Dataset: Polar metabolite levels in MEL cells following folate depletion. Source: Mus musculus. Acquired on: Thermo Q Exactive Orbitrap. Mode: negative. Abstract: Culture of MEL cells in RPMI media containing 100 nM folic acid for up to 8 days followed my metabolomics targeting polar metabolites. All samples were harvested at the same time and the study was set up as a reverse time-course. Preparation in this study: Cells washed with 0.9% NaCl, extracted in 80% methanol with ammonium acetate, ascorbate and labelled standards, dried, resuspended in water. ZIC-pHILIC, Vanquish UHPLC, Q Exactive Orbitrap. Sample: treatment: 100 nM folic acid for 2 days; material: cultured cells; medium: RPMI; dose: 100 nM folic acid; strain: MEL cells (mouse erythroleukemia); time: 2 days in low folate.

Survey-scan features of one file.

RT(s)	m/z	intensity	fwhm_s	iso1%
1199	162.944	4.2e4	9	-
1200	116.956	3.7e5	23	-
1200	154.910	1.0e5	19	-
1200	408.762	6.0e4	23	-
1200	724.592	4.6e4	20	-
1200	163.952	4.2e4	26	-
1200	753.563	4.0e4	14	-
1200	221.155	4.0e4	37	-
1200	546.674	3.9e4	25	-
1201	198.896	7.2e4	6	-
1201	261.910	7.1e4	32	-
1201	370.807	6.5e4	26	-
1201	90.936	4.8e4	32	-
1203	114.981	2.7e5	32	-
1203	120.962	4.5e4	19	-
1204	156.940	7.5e4	32	-
1204	174.916	5.3e4	35	-
1204	586.678	5.2e4	12	-
1206	254.864	3.2e5	44	-
1206	160.957	1.2e5	33	-
1206	117.955	1.2e5	31	-
1206	150.960	1.1e5	47	-
1206	72.972	6.2e4	15	-
1206	117.003	5.2e4	19	-
1206	134.926	5.2e4	38	-
1207	894.480	3.0e4	12	-
1209	266.893	4.0e4	26	-
1210	172.918	5.3e5	54	-
1210	392.776	8.5e4	12	-
1210	116.994	6.2e4	16	-
1210	232.893	4.1e4	15	-
1212	176.939	8.8e4	44	-
1213	89.025	5.1e5	9	-
1213	202.919	1.1e5	37	-
1215	194.950	1.4e5	48	-
1215	116.929	8.9e4	19	-
1216	210.927	9.8e4	42	-
1218	190.036	4.3e4	43	-
1218	125.901	3.6e4	12	-
1219	95.986	4.9e5	9	-
1219	116.956	6.2e4	14	-
1222	120.973	4.6e5	128	-
1225	90.972	4.7e5	31	-
1225	602.678	3.4e4	15	-
1230	464.765	5.2e4	21	-
1233	162.941	4.5e4	29	-
1234	96.970	1.7e5	29	-
1237	382.820	6.6e4	24	-
1239	448.791	3.2e4	21	-
1249	116.929	2.7e5	23	-
